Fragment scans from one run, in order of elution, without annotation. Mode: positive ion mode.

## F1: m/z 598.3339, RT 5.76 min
Big peaks (> 20 %): [162.0568,180.1033,190.0522,208.0602]
Mid-size peaks (5–20 %): [146.0635,163.0585,173.1335,181.1048,185.1283,209.0616,213.1645,305.1869,337.2604,355.2611]

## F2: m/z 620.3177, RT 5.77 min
Big peaks (> 20 %): [230.0424,455.9886,477.9878,539.9980,558.0095,620.3199]
Mid-size peaks (5–20 %): [202.0879,268.9840,315.1735,331.9463,393.9710,413.2603,475.9908,541.0197]

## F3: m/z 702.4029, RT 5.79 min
Big peaks (> 20 %): [184.0746,333.1801]
Mid-size peaks (5–20 %): [185.0727,334.1818,474.2696,587.3374]
Small peaks (≤ 5 %): [203.1414,335.1847,446.2552,475.2753]

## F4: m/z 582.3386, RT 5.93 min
Big peaks (> 20 %): [146.0630,174.0567,192.0674]
Mid-size peaks (5–20 %): [147.0707,175.0574,193.0706]
Small peaks (≤ 5 %): [147.1189]

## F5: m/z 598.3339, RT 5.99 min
Big peaks (> 20 %): [162.0568,190.0515,208.0607,355.2611]
Mid-size peaks (5–20 %): [163.0601,180.1025,191.0536,209.0635,337.2558,356.2628,462.2568]
Small peaks (≤ 5 %): [173.1329,199.1471,213.1638]

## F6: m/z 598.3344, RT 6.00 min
Big peaks (> 20 %): [162.0562,190.0507,208.0607,355.2620]
Mid-size peaks (5–20 %): [163.0576,180.1031,209.0638,245.1526,337.2482,356.2689,462.2688]
Small peaks (≤ 5 %): [159.1163,213.1695]

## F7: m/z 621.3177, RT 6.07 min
Big peaks (> 20 %): [230.0427,540.0049]
Mid-size peaks (5–20 %): [231.0452,235.1350,333.9445,395.2524,413.2632,413.9809,415.9715,455.9899,475.9881,477.9929,558.0054]
Small peaks (≤ 5 %): [414.2791]

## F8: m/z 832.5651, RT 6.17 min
Big peaks (> 20 %): [299.2560,437.1902,440.2758]
Mid-size peaks (5–20 %): [300.2601,379.2227,422.2649,437.2614,438.1959,441.2786,442.2805]
Small peaks (≤ 5 %): [268.2656]

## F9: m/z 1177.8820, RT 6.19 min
Big peaks (> 20 %): [357.2771,358.2801,375.2873,785.5914,786.5943]
Mid-size peaks (5–20 %): [376.2909,393.2983,767.5805,787.5975]
Small peaks (≤ 5 %): [768.5840]

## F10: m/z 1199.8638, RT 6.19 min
Big peaks (> 20 %): [415.2797,416.2832,807.5731,808.5760]
Mid-size peaks (5–20 %): [433.2906,434.2941,809.5783]

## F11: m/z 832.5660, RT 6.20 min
Big peaks (> 20 %): [299.2557,437.1901,440.2750]
Mid-size peaks (5–20 %): [300.2592,379.2214,422.2676,437.2599,438.1980,441.2777]
Small peaks (≤ 5 %): [268.2589,423.2600]

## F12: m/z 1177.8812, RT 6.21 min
Big peaks (> 20 %): [357.2773,358.2807,375.2875,785.5917,786.5950]
Mid-size peaks (5–20 %): [376.2916,393.2990,767.5809,787.5989]
Small peaks (≤ 5 %): [339.2670,768.5842]

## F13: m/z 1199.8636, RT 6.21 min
Big peaks (> 20 %): [415.2805,416.2832,807.5737,808.5756]
Mid-size peaks (5–20 %): [433.2909,809.5781]
Small peaks (≤ 5 %): [417.2854]

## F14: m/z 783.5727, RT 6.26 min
Big peaks (> 20 %): [355.2612,357.2770,358.2806,373.2719,393.2594]
Mid-size peaks (5–20 %): [337.2518,339.2642,356.2680,374.2770]
Small peaks (≤ 5 %): [375.2858,394.2624]

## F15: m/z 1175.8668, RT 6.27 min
Big peaks (> 20 %): [357.2765,358.2841,373.2720,375.2854,783.5720,785.5933]
Mid-size peaks (5–20 %): [184.0682,265.0968,315.2252,376.2897,389.3158,413.2576,784.5686,786.6019]

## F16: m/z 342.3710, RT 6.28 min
Big peaks (> 20 %): [186.2227,342.3710]
Mid-size peaks (5–20 %): [165.0247,184.2066,202.2181,203.2179]
Small peaks (≤ 5 %): [81.0743,121.0963,133.1006,181.0722,184.0318,187.2188,197.1477,198.9737]

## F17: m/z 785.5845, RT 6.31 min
Big peaks (> 20 %): [184.0725,355.2602,357.2782,358.2838,393.2600,394.2628]
Mid-size peaks (5–20 %): [185.0767,221.1519,293.2469,315.2296,337.2474,339.2709,373.2692,375.2840]

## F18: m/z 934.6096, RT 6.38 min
Big peaks (> 20 %): [542.3188,543.3223]
Mid-size peaks (5–20 %): [104.1116,483.2519,484.2448,520.3412,544.3340]
Small peaks (≤ 5 %): [566.3178]

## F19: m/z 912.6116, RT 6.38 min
Big peaks (> 20 %): [104.1110,184.0752,520.3381,521.3452,542.3173]
Mid-size peaks (5–20 %): [483.2467,522.3427,543.3226,566.3221]
Small peaks (≤ 5 %): [568.3522]

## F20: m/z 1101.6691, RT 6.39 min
Big peaks (> 20 %): [520.3356]
Mid-size peaks (5–20 %): [184.0737,470.3694,521.3442,522.2809,542.2665,542.3093,544.3622,590.3220]
Small peaks (≤ 5 %): [337.2530,502.1975,567.3272,569.3275,633.3915]

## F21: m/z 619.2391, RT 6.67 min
Big peaks (> 20 %): [148.0045,165.0908,277.0901,290.9265,395.2615,413.2657,413.9804,475.9833,477.9752,484.2503,485.2438,502.2610,520.2650,540.0013]

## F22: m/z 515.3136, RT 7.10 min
Big peaks (> 20 %): [515.3160]
Mid-size peaks (5–20 %): [122.0695,123.1191,133.1104,141.0909,173.0120,223.0880,227.1776,240.2559,341.2983,385.2905,394.3115,421.2086,512.5226]

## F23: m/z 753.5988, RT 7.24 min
Big peaks (> 20 %): [177.1661,184.0751,359.2935,360.2957]
Mid-size peaks (5–20 %): [109.1064,135.1214,149.1343,195.1348,223.1755,249.1859,303.2243,323.2683,341.2752,359.2457]

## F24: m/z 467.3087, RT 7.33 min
Big peaks (> 20 %): [467.3104]
Mid-size peaks (5–20 %): [133.1040,145.1010,151.0815,155.0159,171.1180,184.8895,192.1208,205.0953,219.0710,288.1288,294.3082,317.2352,337.2249]

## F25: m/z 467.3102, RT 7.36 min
Big peaks (> 20 %): [467.3108]
Mid-size peaks (5–20 %): [95.0905,98.9899,155.0128,217.1479,294.3184,295.3218,317.2471,318.2453]
Small peaks (≤ 5 %): [184.0798,192.1105,193.1156,312.3281,313.3277]

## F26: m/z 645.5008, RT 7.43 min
Big peaks (> 20 %): [345.2355,346.2708]
Mid-size peaks (5–20 %): [346.2475,347.2743]
Small peaks (≤ 5 %): [347.2146]

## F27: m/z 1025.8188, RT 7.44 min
Big peaks (> 20 %): [725.5508,726.5646,727.5619]
Mid-size peaks (5–20 %): [86.0992,153.0851,281.1779,327.1202,345.2311,371.1514,594.3362,666.4722,667.4871,668.4969,728.5688]

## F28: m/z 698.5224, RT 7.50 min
Big peaks (> 20 %): [184.0740,346.2701,698.5250]
Mid-size peaks (5–20 %): [135.0124,179.1027,213.1637,314.9991,345.2445,347.2735,371.1739,404.2108,541.3685,695.4563,695.4972]

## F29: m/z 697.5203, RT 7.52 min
Big peaks (> 20 %): [697.5217]
Mid-size peaks (5–20 %): [184.0760,346.2697]
Small peaks (≤ 5 %): [89.0589,135.0085,135.1237,143.0898,186.0869,280.2397,284.9759,345.2356,456.1219,505.2711,695.5086]

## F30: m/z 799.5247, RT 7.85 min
Big peaks (> 20 %): [184.0732,377.2660,378.2675]
Small peaks (≤ 5 %): [185.0767,408.1907]

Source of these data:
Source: Mus musculus
Mass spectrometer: maXis 4G
Sample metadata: treatment: taurocholic acid gavage; extract: methanol-water (7:3); material: feces
Study: Bile acids gavage experiment
